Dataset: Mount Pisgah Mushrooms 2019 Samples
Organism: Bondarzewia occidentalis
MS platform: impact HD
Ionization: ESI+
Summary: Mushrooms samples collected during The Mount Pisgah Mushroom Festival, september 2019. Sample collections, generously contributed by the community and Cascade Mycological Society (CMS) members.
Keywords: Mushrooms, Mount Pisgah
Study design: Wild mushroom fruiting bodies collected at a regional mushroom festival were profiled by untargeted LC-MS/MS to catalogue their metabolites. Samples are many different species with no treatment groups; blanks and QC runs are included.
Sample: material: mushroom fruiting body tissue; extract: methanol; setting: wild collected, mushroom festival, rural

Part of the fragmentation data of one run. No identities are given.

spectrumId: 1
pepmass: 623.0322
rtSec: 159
# m/z | intensité
289.932 | 5
322.163 | 5
331.945 | 8
351.953 | 7
373.958 | 4
393.963 | 17
413.971 | 10
415.967 | 10
455.982 | 15
457.979 | 5
475.988 | 16
477.986 | 30
540.003 | 84
541.008 | 11
558.013 | 24
623.032 | 100

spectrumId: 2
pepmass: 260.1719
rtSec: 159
# m/z | intensité
70.034 | 3
79.022 | 3
84.051 | 6
85.000 | 100
91.024 | 3
110.045 | 3
111.052 | 4
120.057 | 12
127.005 | 4
129.052 | 3
129.078 | 4
131.061 | 3
144.079 | 7
149.072 | 4
169.080 | 3
201.093 | 16
202.090 | 4
260.174 | 7

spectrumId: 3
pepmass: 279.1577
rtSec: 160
# m/z | intensité
69.039 | 7
86.068 | 100
87.071 | 6
91.026 | 4
110.044 | 4
120.057 | 51
121.060 | 5
127.009 | 7
166.066 | 15
186.086 | 4

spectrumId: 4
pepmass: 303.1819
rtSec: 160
# m/z | intensité
70.035 | 6
84.052 | 26
86.068 | 5
110.043 | 6
114.030 | 4
114.065 | 4
117.035 | 4
127.010 | 5
129.078 | 5
130.041 | 12
132.057 | 15
135.068 | 15
137.047 | 9
138.033 | 10
142.044 | 4
142.064 | 31
144.079 | 100
145.083 | 7
151.065 | 4
153.081 | 4
159.071 | 32
160.074 | 6
163.066 | 11
165.083 | 4
170.040 | 11
187.130 | 6
203.125 | 5
214.144 | 6
230.137 | 9
242.144 | 8
258.141 | 5
260.154 | 5
269.187 | 4
285.180 | 4
287.200 | 21
288.188 | 6

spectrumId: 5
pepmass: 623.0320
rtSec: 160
# m/z | intensité
289.932 | 4
331.944 | 10
351.952 | 6
393.965 | 14
413.970 | 11
415.964 | 11
455.985 | 17
457.977 | 4
475.991 | 17
477.985 | 28
540.004 | 83
541.005 | 9
558.014 | 23
623.032 | 100

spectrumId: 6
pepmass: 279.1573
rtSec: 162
# m/z | intensité
84.015 | 14
86.068 | 7
103.028 | 7
105.044 | 4
107.023 | 4
110.046 | 4
119.062 | 4
120.056 | 100
121.059 | 5
127.009 | 9
131.061 | 3
142.054 | 3
143.062 | 4
156.072 | 3
157.078 | 3
160.017 | 4
166.065 | 10
172.058 | 3
183.097 | 4
185.078 | 9
186.075 | 5
199.093 | 4
200.051 | 6
231.095 | 5
277.132 | 4

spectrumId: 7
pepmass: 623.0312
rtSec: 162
# m/z | intensité
289.929 | 4
331.944 | 7
351.951 | 6
353.947 | 4
393.964 | 15
413.970 | 11
415.967 | 10
455.983 | 15
457.980 | 4
475.990 | 17
477.984 | 31
540.004 | 80
541.008 | 10
558.015 | 24
623.032 | 100

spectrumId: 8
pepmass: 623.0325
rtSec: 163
# m/z | intensité
289.932 | 6
291.927 | 5
331.944 | 9
333.941 | 6
351.952 | 6
353.946 | 5
393.963 | 17
413.971 | 12
415.966 | 12
455.982 | 19
457.979 | 6
475.989 | 23
477.984 | 36
540.004 | 90
541.006 | 11
558.015 | 30
559.018 | 4
623.031 | 100

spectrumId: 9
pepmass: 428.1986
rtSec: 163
# m/z | intensité
70.035 | 6
86.068 | 13
104.081 | 25
124.975 | 6
125.070 | 4
136.054 | 4
144.079 | 3
158.096 | 3
184.054 | 100
185.057 | 5
185.079 | 4
215.122 | 6
217.122 | 3
229.138 | 4
245.125 | 3
410.189 | 5
426.228 | 3
428.197 | 12

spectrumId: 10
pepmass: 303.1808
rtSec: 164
# m/z | intensité
84.052 | 20
86.069 | 33
105.042 | 10
110.036 | 23
119.063 | 13
127.008 | 11
132.058 | 12
132.078 | 14
135.068 | 39
136.076 | 23
138.032 | 37
142.100 | 12
143.096 | 50
144.080 | 69
145.080 | 12
149.001 | 9
152.070 | 9
153.080 | 21
159.068 | 9
163.066 | 47
181.075 | 8
185.077 | 12
187.126 | 13
226.146 | 12
238.166 | 16
242.141 | 9
244.154 | 23
256.180 | 18
258.172 | 16
259.202 | 18
262.166 | 21
269.188 | 16
270.171 | 13
283.198 | 10
287.200 | 100
288.185 | 32

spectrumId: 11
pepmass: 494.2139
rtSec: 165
# m/z | intensité
85.036 | 4
107.059 | 4
109.075 | 6
115.991 | 19
129.042 | 4
133.078 | 23
142.009 | 4
143.989 | 23
151.090 | 29
152.094 | 4
162.001 | 100
163.004 | 8
163.998 | 4
169.102 | 32
170.006 | 3
170.106 | 4
179.030 | 4
227.094 | 13
244.121 | 6
245.044 | 3
245.106 | 27
246.109 | 4
262.134 | 5
330.129 | 3
348.138 | 14
365.166 | 10
419.178 | 17
494.216 | 4

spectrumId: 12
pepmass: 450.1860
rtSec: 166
# m/z | intensité
70.033 | 10
84.015 | 12
86.068 | 19
99.028 | 35
110.046 | 13
120.056 | 43
127.026 | 8
129.079 | 15
130.026 | 93
131.023 | 14
136.054 | 11
145.039 | 100
153.047 | 29
166.066 | 12
177.014 | 93
177.997 | 25
179.009 | 8
181.041 | 12
185.077 | 9
186.087 | 13
195.025 | 25
197.059 | 8
199.054 | 59
213.027 | 11
229.137 | 9
231.033 | 19
233.077 | 9
249.048 | 13
263.125 | 10
274.088 | 8
277.128 | 22
279.158 | 14
288.053 | 9
306.066 | 9
307.065 | 8
320.161 | 16

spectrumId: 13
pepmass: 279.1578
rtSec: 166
# m/z | intensité
86.068 | 39
93.042 | 4
103.028 | 7
120.056 | 100
121.059 | 10
127.008 | 5
166.066 | 9
277.179 | 11

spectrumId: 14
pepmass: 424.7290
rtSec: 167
# m/z | intensité
70.034 | 33
86.068 | 12
102.028 | 39
112.060 | 5
120.056 | 31
129.042 | 20
141.080 | 53
147.054 | 82
148.057 | 8
157.077 | 14
167.061 | 10
169.077 | 59
169.113 | 6
170.082 | 7
175.053 | 29
175.099 | 13
185.075 | 7
187.089 | 8
191.100 | 19
219.096 | 23
229.114 | 31
233.150 | 17
246.141 | 8
253.150 | 19
254.097 | 6
261.146 | 11
316.155 | 28
337.693 | 100
338.194 | 43
338.698 | 8
342.204 | 12
359.231 | 30
360.236 | 7
361.141 | 6
407.151 | 7
423.208 | 7

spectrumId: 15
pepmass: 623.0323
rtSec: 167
# m/z | intensité
289.930 | 4
331.943 | 8
351.951 | 5
393.963 | 14
413.971 | 9
415.966 | 10
455.981 | 13
457.980 | 5
475.991 | 16
477.985 | 30
540.003 | 82
541.004 | 9
558.015 | 26
623.031 | 100

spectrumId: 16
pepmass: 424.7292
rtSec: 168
# m/z | intensité
70.034 | 36
84.052 | 20
86.068 | 36
102.028 | 42
110.047 | 18
116.045 | 20
120.056 | 58
129.041 | 23
129.078 | 22
136.049 | 24
141.079 | 56
147.054 | 100
169.077 | 76
174.058 | 20
175.056 | 25
175.098 | 20
185.076 | 30
186.090 | 27
191.101 | 25
197.110 | 24
211.127 | 17
219.097 | 29
229.138 | 49
233.148 | 27
253.147 | 21
288.146 | 23
290.148 | 49
292.161 | 25
316.153 | 24
337.694 | 55
338.193 | 22
342.206 | 17
349.116 | 20
359.235 | 23
407.157 | 20
423.217 | 21

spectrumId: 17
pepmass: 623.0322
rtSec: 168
# m/z | intensité
289.931 | 5
290.916 | 4
291.927 | 4
331.944 | 7
351.951 | 7
393.964 | 15
413.969 | 10
415.968 | 9
455.982 | 13
457.979 | 5
475.990 | 16
477.987 | 32
540.004 | 84
541.007 | 7
558.016 | 26
623.031 | 100

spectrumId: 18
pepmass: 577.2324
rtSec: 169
# m/z | intensité
86.068 | 5
120.054 | 5
129.076 | 3
136.053 | 3
139.061 | 5
158.096 | 5
159.070 | 4
169.115 | 2
185.079 | 6
186.085 | 5
187.087 | 2
201.105 | 8
215.123 | 6
230.076 | 3
231.081 | 2
243.116 | 2
267.118 | 5
316.121 | 3
332.072 | 4
333.086 | 2
334.085 | 3
349.188 | 2
417.176 | 3
447.163 | 6
475.159 | 3
477.239 | 3
489.200 | 2
491.213 | 3
493.228 | 5
530.320 | 7
531.321 | 3
536.202 | 3
559.229 | 2
574.317 | 3
575.201 | 2
577.233 | 100

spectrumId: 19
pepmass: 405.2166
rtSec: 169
# m/z | intensité
84.053 | 10
85.000 | 9
86.068 | 21
98.070 | 10
99.017 | 8
110.044 | 16
117.029 | 100
118.032 | 8
120.056 | 19
127.009 | 12
132.075 | 6
136.051 | 6
144.080 | 45
145.081 | 8
156.059 | 8
157.111 | 19
166.066 | 6
173.108 | 10
185.081 | 7
186.085 | 7
187.089 | 8
187.126 | 17
198.099 | 9
201.105 | 6
216.106 | 8
228.106 | 7
239.073 | 13
241.075 | 8
246.118 | 41
247.118 | 8
260.134 | 17
275.092 | 38
316.141 | 6
332.132 | 6
343.191 | 6
344.143 | 6

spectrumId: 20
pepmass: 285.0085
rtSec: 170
# m/z | intensité
65.007 | 4
92.022 | 79
93.024 | 3
108.018 | 100
109.023 | 6
110.033 | 6
126.001 | 3
127.008 | 20
129.994 | 10
131.061 | 3
131.990 | 5
139.008 | 6
155.990 | 88
156.995 | 3
166.112 | 6
185.080 | 5
186.087 | 8
195.061 | 3
212.126 | 7
215.040 | 3
257.127 | 4

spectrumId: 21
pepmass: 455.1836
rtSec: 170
# m/z | intensité
86.069 | 9
110.046 | 11
116.045 | 6
120.055 | 4
130.026 | 5
132.077 | 4
136.052 | 6
147.055 | 3
171.093 | 6
183.131 | 4
185.080 | 3
201.107 | 10
212.084 | 4
215.123 | 3
225.108 | 3
228.121 | 5
229.138 | 5
239.074 | 100
240.077 | 17
258.110 | 3
320.164 | 7

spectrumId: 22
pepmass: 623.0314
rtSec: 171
# m/z | intensité
289.932 | 5
331.942 | 9
351.952 | 5
393.963 | 17
395.961 | 5
413.969 | 10
415.967 | 12
455.983 | 14
457.979 | 4
475.990 | 15
477.985 | 35
540.004 | 87
541.009 | 7
558.016 | 26
623.032 | 100

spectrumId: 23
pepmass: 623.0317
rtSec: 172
# m/z | intensité
289.932 | 5
331.944 | 8
351.952 | 6
353.948 | 4
373.957 | 5
393.964 | 16
413.971 | 9
415.967 | 13
455.983 | 14
457.981 | 6
475.991 | 18
477.985 | 35
478.983 | 4
540.004 | 82
541.005 | 8
558.017 | 28
623.033 | 100

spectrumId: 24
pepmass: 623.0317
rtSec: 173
# m/z | intensité
289.931 | 5
331.945 | 10
351.950 | 6
393.963 | 15
413.971 | 10
415.965 | 9
455.984 | 15
457.975 | 4
475.990 | 16
477.986 | 31
540.004 | 83
541.004 | 8
558.016 | 27
623.031 | 100

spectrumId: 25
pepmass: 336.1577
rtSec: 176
# m/z | intensité
86.069 | 14
105.043 | 14
110.046 | 17
119.048 | 8
120.056 | 79
121.058 | 9
127.009 | 15
130.041 | 23
132.057 | 72
133.062 | 16
136.039 | 63
137.024 | 11
148.039 | 16
152.087 | 8
153.071 | 7
156.054 | 8
160.055 | 9
168.048 | 8
170.083 | 7
173.111 | 8
185.078 | 19
186.089 | 12
192.083 | 100
193.088 | 10
204.107 | 22
215.117 | 8
230.139 | 8
242.140 | 13
254.140 | 14
260.154 | 8
266.164 | 11
272.149 | 42
273.149 | 9
290.162 | 69
303.192 | 8
320.181 | 13

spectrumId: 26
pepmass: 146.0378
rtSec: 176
# m/z | intensité
89.011 | 4
90.020 | 7
91.027 | 100
92.030 | 7
117.033 | 66
118.040 | 68
119.044 | 7
128.025 | 5
146.036 | 5

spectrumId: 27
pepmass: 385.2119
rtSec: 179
# m/z | intensité
84.016 | 3
86.068 | 5
110.043 | 4
174.082 | 8
185.076 | 6
195.079 | 15
211.076 | 6
239.072 | 3
270.194 | 3
322.182 | 4
365.187 | 5
383.197 | 100
385.212 | 39

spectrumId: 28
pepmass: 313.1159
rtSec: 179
# m/z | intensité
70.034 | 4
93.040 | 3
105.045 | 3
110.045 | 6
128.044 | 4
131.061 | 4
142.062 | 3
145.075 | 3
158.095 | 6
163.092 | 3
166.115 | 3
168.042 | 4
176.099 | 4
185.079 | 4
209.063 | 8
213.061 | 4
226.160 | 3
236.149 | 5
239.114 | 3
252.182 | 5
254.124 | 3
254.161 | 100
255.164 | 19
256.155 | 4
270.195 | 5
296.174 | 12
297.178 | 4
311.132 | 5
311.177 | 4
313.115 | 14

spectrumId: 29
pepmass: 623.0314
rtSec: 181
# m/z | intensité
120.056 | 5
141.079 | 5
169.077 | 18
254.101 | 4
272.112 | 4
279.158 | 9
290.915 | 4
316.155 | 9
331.944 | 9
343.151 | 7
351.952 | 6
393.964 | 16
413.971 | 10
415.965 | 10
447.255 | 10
455.985 | 15
457.976 | 4
475.988 | 18
477.985 | 27
540.003 | 79
541.006 | 8
558.014 | 27
623.031 | 100

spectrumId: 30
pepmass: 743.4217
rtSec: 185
# m/z | intensité
381.181 | 8
383.197 | 100
384.200 | 21
385.210 | 11

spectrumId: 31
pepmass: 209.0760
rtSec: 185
# m/z | intensité
83.020 | 19
83.054 | 12
90.919 | 17
91.027 | 17
95.056 | 18
97.074 | 35
98.948 | 12
107.061 | 27
108.065 | 12
110.948 | 12
110.985 | 12
119.995 | 12
125.070 | 16
127.010 | 13
133.074 | 12
145.079 | 14
147.040 | 65
148.021 | 13
151.053 | 11
153.001 | 98
161.112 | 20
162.985 | 12
164.088 | 13
165.000 | 20
165.108 | 22
171.014 | 100
175.007 | 12
178.028 | 12
179.017 | 16
183.014 | 27
189.027 | 69
191.024 | 31
199.051 | 13
201.027 | 44
203.043 | 20
207.040 | 28

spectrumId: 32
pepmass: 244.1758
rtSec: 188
# m/z | intensité
86.068 | 3
91.026 | 4
93.042 | 3
95.057 | 8
110.045 | 3
114.103 | 3
124.088 | 7
128.121 | 4
131.063 | 4
138.105 | 4
142.100 | 26
145.078 | 4
156.117 | 22
170.172 | 4
180.156 | 6
198.167 | 100
199.170 | 11

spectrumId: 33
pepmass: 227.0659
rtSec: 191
# m/z | intensité
140.027 | 16
167.040 | 100
168.043 | 9
185.052 | 50
186.055 | 5
213.049 | 4

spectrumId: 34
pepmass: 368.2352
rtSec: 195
# m/z | intensité
94.037 | 8
126.031 | 10
138.032 | 7
150.107 | 7
196.115 | 100
197.118 | 11
222.132 | 6
250.129 | 9
268.141 | 16
304.177 | 3
308.205 | 7
350.221 | 15
351.214 | 3
366.188 | 3
368.233 | 56

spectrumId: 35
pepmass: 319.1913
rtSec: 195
# m/z | intensité
81.042 | 9
95.058 | 7
119.059 | 11
127.009 | 11
159.063 | 15
159.099 | 8
160.065 | 10
166.110 | 7
171.098 | 14
173.111 | 11
182.064 | 8
185.080 | 14
186.087 | 10
189.107 | 7
199.095 | 10
201.110 | 12
212.126 | 11
226.105 | 8
227.090 | 8
228.123 | 14
246.131 | 7
254.109 | 7
256.121 | 58
257.128 | 10
269.128 | 11
274.168 | 9
284.152 | 100
285.154 | 11
285.175 | 11
286.166 | 13
301.177 | 16
302.166 | 42
303.165 | 8
303.197 | 10
304.181 | 14
319.192 | 25

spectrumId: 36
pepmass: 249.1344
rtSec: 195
# m/z | intensité
91.027 | 27
93.042 | 20
105.043 | 95
107.059 | 33
117.047 | 25
119.061 | 100
128.038 | 26
129.047 | 46
131.061 | 54
133.078 | 56
142.055 | 31
143.063 | 75
144.069 | 37
145.078 | 80
147.058 | 32
147.094 | 26
155.064 | 25
156.071 | 36
157.080 | 68
158.086 | 17
159.059 | 26
159.096 | 60
161.111 | 51
170.089 | 62
171.096 | 40
172.103 | 20
173.112 | 36
174.083 | 19
175.128 | 41
185.113 | 79
187.129 | 23
189.109 | 27
198.085 | 18
203.125 | 63
213.111 | 28
231.121 | 39

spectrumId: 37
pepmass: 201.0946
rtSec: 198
# m/z | intensité
67.024 | 22
71.018 | 11
79.024 | 6
80.029 | 3
91.026 | 22
93.043 | 29
95.022 | 7
95.058 | 100
99.018 | 3
105.044 | 6
107.058 | 4
109.075 | 33
115.028 | 5
117.043 | 10
118.064 | 3
119.059 | 15
128.038 | 4
129.045 | 6
131.064 | 6
133.077 | 3
137.073 | 8
141.051 | 3
142.052 | 5
143.062 | 10
144.064 | 4
145.042 | 7
145.078 | 4
147.062 | 3
156.076 | 3
158.087 | 9
159.100 | 7
163.014 | 4
169.049 | 3
170.062 | 4
171.098 | 4
173.114 | 6

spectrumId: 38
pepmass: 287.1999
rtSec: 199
# m/z | intensité
86.065 | 3
95.058 | 3
96.017 | 4
105.043 | 6
107.060 | 5
109.076 | 4
110.037 | 4
119.061 | 5
123.091 | 3
127.008 | 3
131.061 | 8
135.093 | 9
136.053 | 3
145.079 | 6
147.095 | 3
148.054 | 4
149.111 | 3
159.062 | 4
162.071 | 4
164.087 | 5
168.062 | 3
173.114 | 9
176.084 | 3
187.131 | 15
190.103 | 7
215.125 | 5
216.156 | 3
232.154 | 100
233.158 | 15
242.136 | 6
244.155 | 63
245.159 | 11
285.181 | 5
287.196 | 9

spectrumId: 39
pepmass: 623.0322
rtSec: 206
# m/z | intensité
283.082 | 26
289.931 | 6
331.943 | 6
351.952 | 7
367.201 | 40
368.203 | 12
393.964 | 18
413.971 | 8
415.966 | 12
455.983 | 13
457.980 | 4
475.990 | 17
477.986 | 29
478.988 | 4
540.004 | 80
541.006 | 7
558.015 | 26
623.031 | 100

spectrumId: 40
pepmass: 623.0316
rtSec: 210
# m/z | intensité
289.931 | 5
290.916 | 4
331.944 | 9
351.951 | 6
353.946 | 4
393.962 | 19
413.972 | 10
415.966 | 10
455.983 | 17
457.978 | 4
473.263 | 5
475.990 | 18
477.984 | 29
478.987 | 4
540.003 | 89
541.004 | 10
558.016 | 31
623.031 | 100
